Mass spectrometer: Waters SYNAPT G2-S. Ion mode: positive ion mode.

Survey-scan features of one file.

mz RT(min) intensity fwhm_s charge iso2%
257.885 20.24 2.5e2 59 - -
278.831 20.24 2.2e2 36 - -
409.780 20.24 1.7e2 36 - -
309.937 20.32 6.2e2 52 - -
337.857 20.32 5.8e2 59 - -
401.805 20.32 5.2e2 190 - -
418.773 20.32 4.5e2 41 - -
314.844 20.32 4.0e2 56 - -
427.763 20.32 2.6e2 79 - -
381.824 20.32 2.5e2 15 - -
371.827 20.32 2.1e2 64 - -
380.830 20.32 1.9e2 36 - -
258.887 20.38 6.5e2 100 - -
389.816 20.38 4.8e2 80 - -
350.828 20.38 3.6e2 43 - -
281.865 20.38 3.5e2 12 - -
375.814 20.38 3.5e2 128 - -
263.872 20.38 3.2e2 44 - -
364.828 20.38 3.0e2 39 - -
485.765 20.38 2.9e2 36 - -
376.856 20.38 2.7e2 36 - -
527.159 20.38 2.3e2 77 - -
450.016 20.38 2.1e2 24 - -
367.828 20.46 8.9e2 39 - -
292.896 20.46 7.3e2 48 - -
311.835 20.46 6.8e2 123 - -
428.033 20.46 6.0e2 28 - -
439.791 20.46 4.8e2 72 - -
319.852 20.46 4.1e2 31 - -
401.798 20.46 3.9e2 56 - -
356.803 20.46 3.5e2 33 - -
479.739 20.46 3.5e2 36 - -
357.849 20.46 3.4e2 31 - -
330.841 20.46 3.3e2 23 - -
331.838 20.46 3.2e2 24 - -
453.790 20.46 3.2e2 31 - -
408.827 20.46 3.0e2 123 - -
459.801 20.46 3.0e2 36 - -
405.849 20.46 2.9e2 111 - -
434.744 20.46 2.2e2 72 - -
317.815 20.46 2.2e2 72 - -
467.760 20.46 1.6e2 36 - -
411.760 20.51 4.8e2 39 - -
350.895 20.51 3.4e2 56 - -
387.816 20.51 3.1e2 48 - -
439.782 20.51 2.6e2 39 - -
302.081 20.51 2.6e2 23 - -
294.826 20.51 2.6e2 39 - -
355.801 20.51 2.6e2 36 - -
286.916 20.51 2.2e2 28 - -
130.050 20.51 1.7e2 31 - -
407.814 20.59 4.4e2 28 - -
412.765 20.59 4.1e2 76 - -
397.793 20.59 4.0e2 131 - -
308.872 20.59 4.0e2 28 - -
419.778 20.59 3.8e2 72 - -
313.886 20.59 3.2e2 41 - -
331.852 20.59 3.2e2 41 - -
397.829 20.59 3.1e2 72 - -
319.819 20.59 2.5e2 39 - -
402.798 20.59 2.4e2 44 - -
483.722 20.59 1.9e2 41 - -
285.880 20.65 1.2e3 48 - -
367.799 20.65 4.6e2 23 - -
345.849 20.65 4.4e2 28 - -
318.849 20.65 3.1e2 33 - -
316.868 20.65 3.0e2 61 - -
281.098 20.65 2.4e2 67 - -
341.827 20.65 2.2e2 39 - -
351.829 20.65 1.8e2 39 - -
499.759 20.65 1.5e2 23 - -
218.928 20.71 9.6e2 24 - -
209.928 20.71 5.9e2 36 - -
347.855 20.71 4.9e2 36 - -
241.889 20.71 4.6e2 87 - -
354.869 20.71 4.3e2 64 - -
280.866 20.71 4.0e2 80 - -
387.837 20.71 3.9e2 24 - -
234.901 20.71 3.4e2 39 - -
377.856 20.71 3.4e2 28 - -
281.858 20.71 2.9e2 39 - -
477.773 20.71 2.6e2 64 - -
313.846 20.71 2.4e2 33 - -
486.757 20.71 2.2e2 48 - -
350.890 20.79 5.4e2 215 - -
469.795 20.79 4.1e2 160 - -
418.774 20.79 3.5e2 88 - -
348.885 20.79 3.3e2 44 - -
264.863 20.79 3.1e2 52 - -
380.825 20.79 2.9e2 36 - -
286.919 20.79 2.8e2 33 - -
244.911 20.79 2.7e2 21 - -
462.777 20.79 2.7e2 36 - -
409.817 20.79 2.6e2 24 - -
394.792 20.79 2.2e2 44 - -
448.774 20.79 1.7e2 48 - -
345.853 20.84 5.3e2 64 - -
492.777 20.84 4.4e2 84 - -
311.831 20.84 3.7e2 23 - -
266.912 20.84 3.5e2 44 - -
339.824 20.84 3.0e2 51 - -
428.794 20.84 2.6e2 39 - -
266.858 20.84 2.3e2 64 - -
296.838 20.84 2.2e2 39 - -
448.816 20.84 2.1e2 36 - -
493.772 20.84 1.8e2 24 - -
257.883 20.92 4.9e2 44 - -
334.824 20.92 3.8e2 48 - -
355.072 20.92 3.6e2 80 - -
430.912 20.92 3.4e2 61 - -
412.804 20.92 3.3e2 24 - -
367.821 20.92 3.0e2 56 - -
318.824 20.92 2.5e2 52 - -
366.790 20.92 2.3e2 28 - -
396.791 20.98 7.7e2 23 - -
340.837 20.98 5.3e2 31 - -
255.879 20.98 4.8e2 135 - -
257.146 20.98 4.5e2 56 - -
305.862 20.98 3.7e2 88 - -
324.826 20.98 3.6e2 33 - -
311.839 20.98 3.2e2 28 - -
390.825 20.98 2.1e2 23 - -
382.837 20.98 2.0e2 28 - -
409.788 20.98 1.8e2 39 - -
334.819 21.06 5.7e2 92 - -
430.240 21.06 4.2e2 39 - -
412.792 21.06 3.0e2 31 - -
275.888 21.12 6.8e2 123 - -
252.875 21.12 3.8e2 20 - -
294.894 21.12 2.9e2 33 - -
389.803 21.12 2.4e2 28 - -
537.779 21.12 2.2e2 31 - -
359.809 21.12 2.2e2 39 - -
597.753 21.12 1.9e2 28 - -
385.838 21.17 7.2e2 41 - -
264.860 21.17 3.5e2 25 - -
377.850 21.17 3.4e2 52 - -
403.807 21.17 3.0e2 44 - -
368.832 21.17 2.8e2 64 - -
258.892 21.17 2.7e2 25 - -
321.886 21.17 2.5e2 36 - -
346.853 21.17 2.2e2 28 - -
336.862 21.25 5.4e2 72 - -
269.873 21.25 5.3e2 48 - -
391.810 21.25 4.9e2 167 - -
286.881 21.25 4.5e2 100 - -
357.808 21.25 3.4e2 64 - -
370.836 21.25 3.3e2 59 - -
486.757 21.25 3.2e2 48 - -
371.800 21.25 2.7e2 48 - -
502.767 21.25 2.6e2 39 - -
363.817 21.25 2.6e2 41 - -
439.827 21.25 2.0e2 28 - -
389.783 21.25 1.9e2 39 - -
267.875 21.31 8.5e2 67 - -
269.910 21.31 7.3e2 115 - -
241.881 21.31 3.9e2 16 - -
437.816 21.31 3.8e2 76 - -
325.832 21.31 3.3e2 39 - -
477.780 21.31 2.8e2 56 - -
386.801 21.31 2.7e2 36 - -
329.845 21.39 1.1e3 103 - -
367.838 21.39 3.6e2 35 - -
475.806 21.39 3.6e2 67 - -
456.764 21.39 3.4e2 95 - -
389.811 21.39 3.2e2 67 - -
417.781 21.39 3.0e2 21 - -
405.843 21.39 2.5e2 39 - -
295.834 21.44 7.2e2 52 - -
246.891 21.44 4.3e2 31 - -
240.879 21.44 4.1e2 41 - -
251.870 21.44 4.1e2 67 - -
392.824 21.44 3.4e2 35 - -
292.856 21.44 3.2e2 51 - -
270.912 21.44 3.1e2 44 - -
388.849 21.44 2.5e2 64 - -
325.827 21.44 2.5e2 28 - -
278.901 21.44 2.3e2 25 - -
266.881 21.44 2.0e2 33 - -
395.797 21.44 2.0e2 36 - -
308.861 21.52 4.5e2 63 - -
331.847 21.52 4.1e2 31 - -
408.785 21.52 3.8e2 31 - -
400.809 21.52 3.1e2 24 - -
469.759 21.52 3.0e2 64 - -
409.818 21.52 2.8e2 59 - -
496.337 21.52 2.6e2 44 - -
302.816 21.52 2.5e2 23 - -
484.764 21.52 2.4e2 36 - -
481.745 21.52 2.2e2 48 - -
318.856 21.58 6.9e2 184 - -
302.887 21.58 4.2e2 64 - -
552.737 21.58 4.1e2 43 - -
308.873 21.58 3.9e2 33 - -
411.754 21.58 3.8e2 44 - -
464.078 21.58 3.7e2 171 - -
323.830 21.58 3.2e2 56 - -
264.901 21.58 3.2e2 56 - -
361.821 21.58 2.8e2 67 - -
407.789 21.58 2.8e2 35 - -
234.862 21.64 7.7e2 28 - -
230.889 21.64 5.7e2 72 - -
269.875 21.64 5.3e2 48 - -
270.905 21.64 4.2e2 44 - -
234.903 21.64 3.7e2 48 - -
379.789 21.64 3.7e2 172 - -
348.887 21.64 3.2e2 72 - -
266.912 21.64 3.1e2 28 - -
185.885 21.64 2.6e2 36 - -
289.859 21.72 5.6e2 31 - -
324.833 21.72 5.2e2 171 - -
325.836 21.72 4.8e2 115 - -
302.077 21.72 4.1e2 48 - -
355.800 21.72 4.0e2 28 - -
461.772 21.72 3.6e2 167 - -
280.868 21.72 3.5e2 31 - -
291.866 21.72 3.0e2 44 - -
464.769 21.72 2.2e2 40 - -
373.811 21.72 2.1e2 28 - -
357.844 21.77 9.2e2 28 - -
270.917 21.77 5.6e2 21 - -
193.931 21.77 5.2e2 67 - -
309.859 21.77 5.2e2 16 - -
328.880 21.77 4.3e2 48 - -
136.932 21.77 3.8e2 36 - -
347.821 21.77 3.7e2 16 - -
309.939 21.77 3.6e2 36 - -
431.769 21.77 2.9e2 36 - -
252.874 21.77 2.8e2 36 - -
141.960 21.77 2.4e2 36 - -
234.927 21.77 2.3e2 40 - -
367.833 21.85 1.0e3 159 - -
392.817 21.85 6.9e2 95 - -
339.830 21.85 5.9e2 25 - -
365.107 21.85 5.3e2 28 - -
363.815 21.85 4.3e2 40 - -
464.745 21.85 3.0e2 52 - -
360.878 21.85 2.9e2 31 - -
296.870 21.85 2.5e2 39 - -
432.772 21.85 2.2e2 48 - -
403.810 21.85 1.8e2 59 - -
241.881 21.91 5.6e2 40 - -
334.820 21.91 4.8e2 28 - -
213.887 21.91 4.3e2 23 - -
552.750 21.91 4.0e2 135 - -
362.922 21.91 3.7e2 40 - -
350.825 21.91 3.5e2 56 - -
319.858 21.91 3.4e2 40 - -
387.802 21.91 3.4e2 56 - -
288.861 21.91 2.9e2 28 - -
178.908 21.91 2.9e2 31 - -
217.893 21.91 2.8e2 43 - -
259.886 21.91 2.8e2 36 - -
243.884 21.91 2.8e2 25 - -
200.926 21.91 2.5e2 67 - -
409.786 21.91 2.5e2 31 - -
319.817 21.91 2.2e2 67 - -
382.836 21.91 2.1e2 36 - -
399.794 21.99 4.5e2 36 - -
387.836 21.99 4.1e2 40 - -
439.785 21.99 2.9e2 51 - -
447.813 21.99 2.7e2 28 - -
507.744 21.99 2.2e2 67 - -
418.784 21.99 2.2e2 25 - -
537.772 21.99 2.2e2 28 - -
227.883 22.05 5.5e2 72 - -
401.801 22.05 4.7e2 59 - -
399.805 22.05 4.2e2 48 - -
235.874 22.05 4.1e2 104 - -
380.828 22.05 3.5e2 72 - -
371.826 22.05 3.5e2 52 - -
430.911 22.05 3.4e2 23 - -
260.886 22.05 3.3e2 92 - -
364.819 22.05 3.2e2 25 - -
266.916 22.05 2.9e2 48 - -
280.864 22.05 2.8e2 20 - -
332.850 22.05 2.3e2 20 - -
479.740 22.05 2.2e2 72 - -
400.815 22.05 2.2e2 31 - -
447.777 22.05 2.2e2 61 - -
198.931 22.05 1.7e2 40 - -
191.940 22.10 1.6e3 44 - -
347.817 22.10 5.6e2 104 - -
375.809 22.10 4.2e2 16 - -
479.749 22.10 4.0e2 41 - -
278.897 22.10 3.6e2 28 - -
264.896 22.10 2.9e2 25 - -
196.888 22.10 2.7e2 28 - -
263.876 22.10 2.5e2 59 - -
280.908 22.10 2.4e2 52 - -
507.754 22.10 2.4e2 40 - -
418.880 22.10 2.3e2 16 - -
268.877 22.10 2.3e2 40 - -
149.927 22.10 1.6e2 36 - -
310.870 22.18 4.6e2 125 - -
412.763 22.18 3.5e2 64 - -
477.774 22.18 3.4e2 56 - -
341.840 22.18 2.8e2 92 - -
437.822 22.18 2.8e2 28 - -
563.696 22.18 2.6e2 41 - -
294.831 22.18 2.6e2 36 - -
302.854 22.18 2.4e2 64 - -
314.844 22.18 2.4e2 72 - -
276.905 22.18 2.4e2 76 - -
239.881 22.18 1.8e2 28 - -
417.776 22.18 1.7e2 33 - -
246.862 22.24 5.5e2 89 - -
219.897 22.24 4.8e2 61 - -
397.793 22.24 4.3e2 128 - -
248.883 22.24 3.9e2 25 - -
354.868 22.24 3.3e2 51 - -
407.791 22.24 3.2e2 48 - -
273.891 22.24 3.2e2 28 - -
368.831 22.24 3.1e2 36 - -
316.866 22.24 2.9e2 59 - -
351.828 22.24 2.8e2 28 - -
371.805 22.24 2.8e2 44 - -
409.811 22.24 2.7e2 28 - -
375.853 22.24 2.6e2 28 - -
408.827 22.24 2.3e2 25 - -
197.905 22.24 2.1e2 44 - -
441.757 22.24 1.6e2 33 - -
309.866 22.32 6.5e2 43 - -
370.838 22.32 5.5e2 21 - -
411.761 22.32 3.2e2 59 - -
389.818 22.32 2.9e2 44 - -
470.788 22.32 2.7e2 28 - -
401.772 22.32 2.6e2 95 - -
334.814 22.32 2.5e2 40 - -
251.871 22.32 2.5e2 23 - -
374.811 22.32 2.0e2 35 - -
301.844 22.38 6.6e2 123 - -
281.862 22.38 4.3e2 115 - -
408.789 22.38 3.9e2 63 - -
291.856 22.38 3.6e2 44 - -
170.928 22.38 3.2e2 67 - -
156.041 22.38 3.1e2 40 - -
242.884 22.38 2.9e2 40 - -
367.798 22.38 2.9e2 25 - -
439.800 22.38 2.5e2 36 - -
149.025 22.38 2.3e2 36 - -
334.788 22.38 1.9e2 28 - -
407.822 22.45 7.2e2 36 - -
334.825 22.45 4.6e2 52 - -
341.836 22.45 4.0e2 56 - -
394.785 22.45 2.4e2 51 - -
462.771 22.45 2.3e2 36 - -
554.747 22.45 2.2e2 44 - -
207.904 22.51 4.4e2 79 - -
226.904 22.51 3.0e2 64 - -
387.832 22.51 2.7e2 31 - -
332.848 22.51 2.7e2 16 - -
270.901 22.51 2.6e2 61 - -
478.773 22.51 2.5e2 40 - -
302.892 22.51 2.3e2 36 - -
263.860 22.51 2.0e2 25 - -
275.889 22.57 8.0e2 140 - -
230.890 22.57 7.5e2 61 - -
297.875 22.57 3.6e2 84 - -
219.860 22.57 3.3e2 79 - -
373.811 22.57 3.1e2 28 - -
252.899 22.57 2.8e2 56 - -
400.809 22.57 2.5e2 25 - -
480.781 22.57 2.4e2 59 - -
302.819 22.57 2.1e2 36 - -
280.834 22.57 2.0e2 44 - -
387.809 22.57 2.0e2 36 - -
262.860 22.65 1.1e3 164 - -
313.881 22.65 1.0e3 52 - -
402.803 22.65 6.9e2 80 - -
304.891 22.65 3.9e2 164 - -
305.866 22.65 3.8e2 36 - -
218.871 22.65 3.5e2 43 - -
168.925 22.65 3.3e2 117 - -
288.864 22.65 2.8e2 43 - -
296.837 22.65 2.8e2 25 - -
370.829 22.65 2.8e2 25 - -
166.934 22.65 1.9e2 31 - -
343.835 22.65 1.9e2 36 - -
281.100 22.70 3.8e2 43 - -
275.883 22.70 3.5e2 40 - -
162.936 22.70 3.2e2 31 - -
380.823 22.70 2.9e2 28 - -
192.928 22.70 2.9e2 48 - -
318.822 22.70 1.7e2 25 - -
267.875 22.78 8.2e2 44 - -
381.820 22.78 4.0e2 87 - -
355.806 22.78 3.5e2 49 - -
307.079 22.78 2.5e2 25 - -
386.804 22.78 2.4e2 59 - -
524.743 22.78 2.2e2 61 - -
369.828 22.84 9.0e2 89 - -
234.864 22.84 8.5e2 125 - -
337.860 22.84 5.0e2 72 - -
411.796 22.84 4.6e2 72 - -
252.907 22.84 3.7e2 33 - -
196.887 22.84 3.4e2 33 - -
336.860 22.84 3.3e2 48 - -
325.867 22.84 2.2e2 89 - -
365.107 22.92 5.2e2 31 - -
